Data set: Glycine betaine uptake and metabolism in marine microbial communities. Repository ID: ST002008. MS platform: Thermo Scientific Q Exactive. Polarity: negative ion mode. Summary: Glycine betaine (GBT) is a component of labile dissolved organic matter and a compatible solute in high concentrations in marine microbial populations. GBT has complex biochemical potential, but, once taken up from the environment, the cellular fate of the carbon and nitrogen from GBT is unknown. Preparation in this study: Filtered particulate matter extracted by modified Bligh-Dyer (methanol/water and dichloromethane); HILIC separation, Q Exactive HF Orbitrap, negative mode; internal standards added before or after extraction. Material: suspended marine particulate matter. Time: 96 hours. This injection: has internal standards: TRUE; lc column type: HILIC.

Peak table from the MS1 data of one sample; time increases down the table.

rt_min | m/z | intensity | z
1.36 | 161.0824 | 3.3e5 | -
1.36 | 119.0603 | 3.2e5 | -
1.36 | 200.0937 | 2.8e5 | -
1.36 | 96.0556 | 2.7e5 | -
1.36 | 93.0082 | 2.6e5 | -
1.36 | 162.0776 | 2.5e5 | -
1.36 | 216.0887 | 2.4e5 | -
1.36 | 161.0458 | 2.3e5 | -
1.36 | 108.0555 | 2.2e5 | -
1.37 | 228.0291 | 1.9e5 | -
1.37 | 74.0235 | 1.6e5 | -
1.39 | 60.8695 | 6.0e5 | -
1.39 | 138.0662 | 3.1e5 | -
1.39 | 264.8993 | 1.8e5 | -
1.39 | 325.1846 | 1.4e5 | -
1.41 | 61.0044 | 3.9e5 | -
1.42 | 61.9981 | 2.2e5 | -
1.42 | 165.0186 | 1.2e5 | -
1.46 | 336.3274 | 1.3e5 | -
1.46 | 283.6372 | 8.1e4 | -
1.49 | 61.0091 | 1.3e5 | -
1.49 | 144.9746 | 1.2e5 | -
1.49 | 100.0029 | 1.1e5 | -
1.52 | 100.9845 | 4.1e5 | -
1.52 | 115.0390 | 1.7e5 | -
1.53 | 226.0542 | 3.1e5 | -
1.53 | 154.0866 | 1.2e5 | -
1.53 | 400.8685 | 1.0e5 | -
1.55 | 61.0269 | 2.9e5 | -
1.58 | 89.0232 | 9.3e4 | -
1.60 | 228.0214 | 2.1e5 | -
1.61 | 82.0398 | 7.3e5 | -
1.61 | 60.8696 | 6.9e5 | -
1.61 | 82.0286 | 4.2e5 | -
1.61 | 124.0506 | 2.5e5 | -
1.61 | 110.0348 | 2.3e5 | -
1.63 | 121.0509 | 7.9e5 | -
1.63 | 105.0447 | 7.9e5 | -
1.63 | 171.0669 | 7.6e5 | -
1.63 | 118.0399 | 7.3e5 | -
1.63 | 92.0242 | 5.9e5 | -
1.63 | 159.0667 | 5.7e5 | -
1.63 | 133.0510 | 5.6e5 | -
1.63 | 157.0511 | 5.4e5 | -
1.63 | 163.0617 | 5.1e5 | -
1.63 | 150.0665 | 5.0e5 | -
1.63 | 148.0507 | 5.0e5 | -
1.63 | 147.0667 | 5.0e5 | -
1.63 | 186.0779 | 4.9e5 | -
1.63 | 134.0350 | 4.8e5 | -
1.63 | 136.0506 | 4.8e5 | -
1.63 | 175.0619 | 3.7e5 | -
1.63 | 90.0085 | 3.5e5 | -
1.63 | 146.0715 | 3.3e5 | -
1.63 | 144.0558 | 3.3e5 | -
1.63 | 173.0825 | 3.1e5 | -
1.63 | 187.0619 | 3.0e5 | -
1.63 | 189.0776 | 2.8e5 | -
1.63 | 135.0666 | 2.6e5 | -
1.63 | 96.0556 | 2.5e5 | -
1.63 | 198.0780 | 2.5e5 | -
1.63 | 149.0460 | 2.1e5 | -
1.63 | 161.0825 | 2.1e5 | -
1.63 | 119.0604 | 1.9e5 | -
1.63 | 160.0508 | 1.8e5 | -
1.63 | 146.0350 | 1.8e5 | -
1.63 | 216.0887 | 1.6e5 | -
1.63 | 184.0622 | 1.2e5 | -
1.65 | 239.1398 | 1.1e5 | -
1.66 | 61.0052 | 2.2e5 | -
1.66 | 244.8747 | 1.2e5 | -
1.68 | 118.0400 | 3.2e5 | -
1.71 | 317.1396 | 3.0e5 | -
1.71 | 97.0395 | 1.7e5 | -
1.72 | 115.0025 | 1.2e5 | -
1.72 | 129.0911 | 1.1e5 | -
1.72 | 244.9855 | 9.9e4 | -
1.74 | 111.0188 | 1.2e5 | -
1.76 | 61.0174 | 2.7e5 | -
1.76 | 243.0697 | 1.5e5 | -
1.77 | 334.8966 | 1.6e5 | -
1.77 | 103.0025 | 1.3e5 | -
1.77 | 331.0003 | 1.2e5 | -
1.80 | 209.0672 | 5.3e5 | -
1.80 | 285.1169 | 2.0e5 | -
1.80 | 228.0165 | 2.0e5 | -
1.84 | 60.8696 | 7.7e5 | -
1.84 | 273.1862 | 4.8e5 | -
1.87 | 61.0358 | 3.3e5 | -
1.89 | 287.1654 | 1.7e5 | -
1.90 | 118.9915 | 3.9e5 | -
1.90 | 317.2124 | 3.2e5 | -
1.90 | 225.1858 | 2.0e5 | -
1.90 | 249.1859 | 1.8e5 | -
1.92 | 293.1760 | 7.4e5 | -
1.92 | 165.9783 | 5.8e5 | -
1.92 | 309.1711 | 1.2e5 | -
1.92 | 89.0232 | 9.9e4 | -
1.93 | 60.9667 | 7.1e5 | -
1.93 | 291.1968 | 6.6e5 | -
1.93 | 61.0166 | 4.8e5 | -
1.93 | 299.2017 | 2.2e5 | -
1.93 | 221.1546 | 2.1e5 | -
1.93 | 201.1492 | 1.7e5 | -
1.93 | 92.0494 | 1.4e5 | -
1.95 | 207.1057 | 2.3e5 | -
1.95 | 177.0775 | 2.2e5 | -
1.95 | 315.1966 | 1.4e5 | -
1.97 | 120.0556 | 7.8e5 | -
1.97 | 145.0510 | 7.5e5 | -
1.97 | 305.1761 | 6.4e5 | 1
1.97 | 130.0400 | 6.4e5 | -
1.97 | 157.0512 | 6.0e5 | -
1.97 | 131.0353 | 5.8e5 | -
1.97 | 118.0400 | 5.6e5 | -
1.97 | 121.0509 | 5.2e5 | -
1.97 | 163.0617 | 4.5e5 | -
1.97 | 186.0779 | 4.5e5 | -
1.97 | 147.0666 | 4.4e5 | -
1.97 | 148.0507 | 4.4e5 | -
1.97 | 136.0506 | 4.0e5 | -
1.97 | 134.0350 | 4.0e5 | -
1.97 | 171.0668 | 3.9e5 | -
1.97 | 159.0668 | 3.8e5 | -
1.97 | 331.1917 | 3.4e5 | -
1.97 | 144.0559 | 3.3e5 | -
1.97 | 162.0666 | 2.9e5 | -
1.97 | 215.1649 | 2.7e5 | -
1.97 | 173.0824 | 2.6e5 | -
1.97 | 189.0775 | 2.6e5 | -
1.97 | 124.0505 | 2.2e5 | -
1.97 | 146.0715 | 2.2e5 | -
1.97 | 198.0780 | 2.2e5 | -
1.97 | 190.0728 | 2.1e5 | -
1.97 | 96.0556 | 2.0e5 | -
1.97 | 175.0618 | 1.9e5 | -
1.97 | 359.2233 | 1.9e5 | -
1.97 | 134.0714 | 1.8e5 | -
1.97 | 210.0782 | 1.3e5 | -
1.97 | 116.0244 | 1.2e5 | -
1.97 | 76.9688 | 1.1e5 | -
1.98 | 185.1541 | 3.1e5 | -
1.98 | 479.7908 | 2.2e5 | -
1.98 | 182.0089 | 1.8e5 | -
1.98 | 227.2015 | 1.5e5 | -
1.98 | 123.9010 | 1.4e5 | -
1.98 | 72.9919 | 1.3e5 | -
1.98 | 111.0188 | 9.9e4 | -
2.00 | 92.0242 | 7.0e5 | -
2.00 | 60.8696 | 6.0e5 | -
2.00 | 65.0133 | 5.6e5 | -
2.00 | 307.1916 | 5.0e5 | -
2.00 | 134.8937 | 4.6e5 | -
2.00 | 187.1334 | 4.0e5 | -
2.00 | 122.0349 | 2.7e5 | -
2.00 | 102.0549 | 1.4e5 | -
2.00 | 247.1339 | 9.4e4 | -
2.01 | 321.1711 | 1.5e5 | -
2.03 | 253.1447 | 4.0e5 | -
2.03 | 61.0269 | 3.2e5 | -
2.03 | 60.9787 | 2.7e5 | -
2.03 | 60.9570 | 2.6e5 | -
2.03 | 228.0123 | 2.1e5 | -
2.03 | 143.9147 | 1.4e5 | -
2.03 | 96.0079 | 1.3e5 | -
2.05 | 263.1654 | 2.6e5 | -
2.05 | 323.2230 | 2.2e5 | -
2.05 | 209.1543 | 2.0e5 | -
2.05 | 336.3276 | 1.3e5 | -
2.06 | 344.9793 | 2.2e5 | -
2.06 | 311.1867 | 2.2e5 | -
2.06 | 537.2229 | 1.3e5 | -
2.06 | 129.0911 | 1.2e5 | -
2.08 | 315.1970 | 1.9e5 | -
2.08 | 88.0028 | 1.4e5 | -
2.09 | 349.2023 | 3.9e5 | -
2.09 | 191.1073 | 1.9e5 | -
2.09 | 221.1180 | 1.5e5 | -
2.11 | 61.0028 | 3.4e5 | -
2.11 | 152.0167 | 2.0e5 | -
2.11 | 355.2492 | 1.9e5 | -
2.11 | 221.0816 | 1.9e5 | -
2.11 | 493.1957 | 1.5e5 | -
2.13 | 309.2074 | 5.6e5 | -
2.13 | 233.9702 | 1.6e5 | -
2.14 | 235.9844 | 5.8e5 | -
2.14 | 449.1700 | 2.2e5 | -
2.14 | 177.0914 | 1.6e5 | -
2.14 | 165.0401 | 1.5e5 | -
2.16 | 145.0510 | 4.6e5 | -
2.16 | 365.1971 | 1.9e5 | -
2.16 | 164.0345 | 1.7e5 | -
2.19 | 159.1018 | 5.1e5 | -
2.19 | 157.0115 | 1.2e5 | -
2.20 | 205.1230 | 4.2e5 | -
2.20 | 405.1438 | 2.3e5 | -
2.20 | 61.0045 | 2.2e5 | -
2.20 | 327.2180 | 1.6e5 | -
2.22 | 223.1338 | 3.8e5 | -
2.22 | 117.0182 | 2.3e5 | -
2.22 | 199.1334 | 2.0e5 | -
2.22 | 98.9548 | 1.0e5 | -
2.25 | 134.8937 | 5.0e5 | -
2.25 | 312.1279 | 3.3e5 | -
2.25 | 141.0912 | 1.7e5 | -
2.25 | 115.0025 | 1.2e5 | -
2.25 | 93.0083 | 1.1e5 | -
2.27 | 121.0509 | 4.1e5 | -
2.27 | 186.0780 | 3.7e5 | -
2.27 | 163.0618 | 3.7e5 | -
2.27 | 183.0116 | 1.9e5 | -
2.27 | 173.0825 | 1.9e5 | -
2.27 | 207.0658 | 1.5e5 | -
2.28 | 60.9565 | 3.6e5 | -
2.28 | 228.0085 | 2.5e5 | -
2.28 | 189.0776 | 1.4e5 | -
2.30 | 82.0286 | 4.5e5 | -
2.30 | 361.1180 | 2.6e5 | -
2.30 | 295.2279 | 2.0e5 | -
2.30 | 124.0506 | 1.9e5 | -
2.30 | 215.1650 | 1.6e5 | -
2.30 | 155.0706 | 1.5e5 | -
2.30 | 295.1917 | 1.2e5 | -
2.31 | 377.2005 | 3.0e5 | -
2.31 | 61.0267 | 2.5e5 | -
2.31 | 96.0080 | 1.7e5 | -
2.31 | 239.1401 | 1.6e5 | -
2.31 | 589.3453 | 1.3e5 | -
2.33 | 196.0974 | 5.8e5 | -
2.33 | 501.2919 | 1.7e5 | -
2.33 | 123.9011 | 1.6e5 | -
2.33 | 141.0005 | 1.2e5 | -
2.35 | 112.9361 | 5.0e5 | -
2.35 | 199.0065 | 2.0e5 | -
2.35 | 457.2661 | 2.0e5 | -
2.36 | 201.0223 | 7.0e5 | -
2.36 | 145.0861 | 6.2e5 | -
2.36 | 185.1177 | 3.3e5 | -
2.36 | 92.0494 | 1.7e5 | -
2.36 | 121.0396 | 1.4e5 | -
2.38 | 105.0447 | 5.8e5 | -
2.38 | 120.0556 | 5.4e5 | -
2.38 | 81.0446 | 4.8e5 | -
2.38 | 133.0510 | 4.5e5 | -
2.38 | 130.0400 | 4.3e5 | -
2.38 | 131.0354 | 3.7e5 | -
2.38 | 118.0400 | 3.4e5 | -
2.38 | 171.0668 | 3.2e5 | -
2.38 | 65.9972 | 3.1e5 | -
2.38 | 138.0663 | 3.0e5 | -
2.38 | 107.0240 | 2.6e5 | -
2.38 | 97.0396 | 2.5e5 | -
2.38 | 308.0881 | 1.9e5 | -
2.38 | 111.0189 | 1.6e5 | -
2.38 | 135.0666 | 1.4e5 | -
2.38 | 344.9791 | 1.3e5 | -
2.39 | 60.8695 | 7.5e5 | -
2.39 | 92.0242 | 7.3e5 | -
2.39 | 145.0510 | 6.1e5 | -
2.39 | 68.0130 | 5.0e5 | -
2.39 | 121.0508 | 4.9e5 | -
2.39 | 82.0286 | 4.8e5 | -
2.39 | 136.0506 | 4.8e5 | -
2.39 | 148.0506 | 4.6e5 | -
2.39 | 163.0617 | 4.2e5 | -
2.39 | 111.0553 | 3.3e5 | -
2.39 | 122.0349 | 3.3e5 | -
2.39 | 95.0239 | 3.2e5 | -
2.39 | 110.0348 | 3.1e5 | -
2.39 | 137.0234 | 2.9e5 | -
2.39 | 413.2396 | 2.2e5 | -
2.39 | 134.0714 | 1.8e5 | -
2.39 | 330.0964 | 1.7e5 | -
2.39 | 162.0665 | 1.6e5 | -
2.39 | 146.0714 | 1.5e5 | -
2.39 | 198.0780 | 1.3e5 | -
2.40 | 61.1145 | 7.9e5 | -
2.40 | 60.8696 | 7.7e5 | -
2.40 | 247.1110 | 1.9e5 | -
2.40 | 187.0617 | 1.9e5 | -
2.40 | 96.0556 | 1.8e5 | -
2.40 | 280.9831 | 1.6e5 | -
2.40 | 180.0329 | 1.6e5 | -
2.40 | 119.0604 | 9.4e4 | -
2.42 | 346.0389 | 7.5e5 | -
2.42 | 175.0969 | 7.2e5 | -
2.42 | 369.2134 | 3.6e5 | -
2.42 | 268.0957 | 3.5e5 | -
2.42 | 329.2336 | 2.6e5 | -
2.42 | 135.0441 | 1.5e5 | -
2.42 | 61.0104 | 1.5e5 | -
2.42 | 115.0390 | 1.3e5 | -
2.43 | 201.1492 | 3.9e5 | -
2.43 | 191.0313 | 2.9e5 | -
2.43 | 317.0914 | 2.9e5 | -
2.45 | 325.1864 | 3.4e5 | -
2.45 | 173.1176 | 2.3e5 | -
2.45 | 129.0547 | 2.3e5 | -
2.45 | 175.0619 | 2.0e5 | -
2.45 | 148.0697 | 2.0e5 | -
2.46 | 228.0027 | 2.0e5 | -
2.46 | 60.9736 | 1.4e5 | -
2.48 | 193.0501 | 2.9e5 | -
2.48 | 228.9317 | 1.5e5 | -
2.49 | 242.1763 | 2.5e5 | -
2.49 | 61.0173 | 2.3e5 | -
2.49 | 323.1868 | 1.8e5 | -
2.49 | 149.0761 | 1.2e5 | -
2.49 | 102.0549 | 9.8e4 | -
2.51 | 281.1609 | 3.6e5 | -
2.51 | 101.0233 | 1.6e5 | -
2.53 | 171.1020 | 6.6e5 | -
2.53 | 60.8695 | 6.5e5 | -
2.53 | 149.0599 | 3.0e5 | -
2.53 | 154.0865 | 2.8e5 | -
2.53 | 72.0079 | 1.9e5 | -
2.53 | 139.0061 | 1.9e5 | -
2.53 | 60.0161 | 1.3e5 | -
2.53 | 210.1131 | 8.6e4 | -
2.54 | 197.9684 | 3.1e5 | -
2.56 | 383.0962 | 2.3e5 | -
2.56 | 151.0391 | 2.1e5 | -
2.56 | 344.9795 | 1.2e5 | -
2.56 | 146.0237 | 9.3e4 | -
2.57 | 237.1343 | 3.0e5 | -
2.57 | 122.9665 | 1.7e5 | -
2.59 | 199.0971 | 7.8e5 | -
2.60 | 165.0402 | 2.3e5 | -
2.62 | 91.0208 | 5.0e5 | -
2.62 | 169.0080 | 2.9e5 | -
2.62 | 174.0800 | 2.7e5 | -
2.62 | 229.1555 | 2.0e5 | -
2.62 | 92.0494 | 1.6e5 | -
2.63 | 187.1334 | 5.3e5 | -
2.63 | 111.0553 | 5.1e5 | -
2.63 | 175.0617 | 2.9e5 | -
2.63 | 183.1020 | 2.7e5 | -
2.63 | 144.0558 | 2.2e5 | -
2.63 | 107.0240 | 2.2e5 | -
2.63 | 188.9389 | 1.4e5 | -
2.65 | 65.0133 | 7.2e5 | -
2.65 | 136.0507 | 5.4e5 | -
2.65 | 68.0130 | 4.3e5 | -
2.65 | 110.0348 | 3.6e5 | -
2.65 | 123.0554 | 3.6e5 | -
2.65 | 130.0400 | 3.5e5 | -
2.65 | 124.0506 | 3.2e5 | -
2.65 | 99.0188 | 2.7e5 | -
2.65 | 273.0653 | 2.7e5 | -
2.66 | 121.0509 | 6.6e5 | -
2.66 | 120.0557 | 6.6e5 | -
2.66 | 133.0510 | 5.3e5 | -
2.66 | 150.0664 | 4.5e5 | -
2.66 | 157.0511 | 4.5e5 | -
2.66 | 147.0667 | 4.0e5 | -
2.66 | 162.0666 | 3.3e5 | -
2.66 | 118.0400 | 3.3e5 | -
2.66 | 161.0821 | 1.8e5 | -
2.66 | 189.0775 | 1.6e5 | -
2.66 | 336.3274 | 1.4e5 | -
2.66 | 180.9887 | 1.4e5 | -
2.66 | 149.0458 | 1.3e5 | -
2.68 | 93.0002 | 6.9e5 | -
2.68 | 119.9936 | 6.2e5 | -
2.68 | 173.0820 | 3.0e5 | -
2.69 | 487.3061 | 7.6e5 | 1
2.69 | 630.3907 | 7.3e5 | -
2.69 | 60.9668 | 5.9e5 | -
2.69 | 135.0442 | 3.8e5 | -
2.69 | 115.0390 | 2.1e5 | -
2.69 | 113.0597 | 1.0e5 | -
2.71 | 546.2574 | 8.0e5 | -
2.71 | 157.0862 | 7.2e5 | -
2.71 | 159.1018 | 6.8e5 | -
2.71 | 88.0392 | 4.7e5 | -
2.71 | 169.0864 | 3.3e5 | -
2.71 | 167.0866 | 2.9e5 | -
2.71 | 155.0705 | 2.9e5 | -
2.71 | 187.0970 | 2.5e5 | -
2.71 | 185.1177 | 2.4e5 | -
2.71 | 189.1126 | 2.4e5 | -
2.71 | 145.0861 | 1.9e5 | -
2.71 | 63.9995 | 1.8e5 | -
2.71 | 185.0817 | 1.7e5 | -
2.71 | 154.9977 | 1.0e5 | -
2.72 | 261.1378 | 7.7e5 | -
2.72 | 226.1580 | 6.3e5 | -
2.72 | 577.3285 | 5.3e5 | -
2.72 | 357.0618 | 4.5e5 | -
2.72 | 263.1349 | 2.6e5 | -
2.72 | 137.0347 | 1.0e5 | -
2.73 | 288.1569 | 5.2e5 | -
2.73 | 227.9994 | 2.3e5 | -
2.75 | 227.9927 | 2.0e5 | -
2.75 | 98.9547 | 1.7e5 | -
2.75 | 243.1601 | 1.6e5 | -
2.75 | 118.9171 | 1.6e5 | -
2.76 | 88.9868 | 1.9e5 | -
2.78 | 60.8696 | 7.6e5 | -
2.78 | 118.9409 | 2.9e5 | -
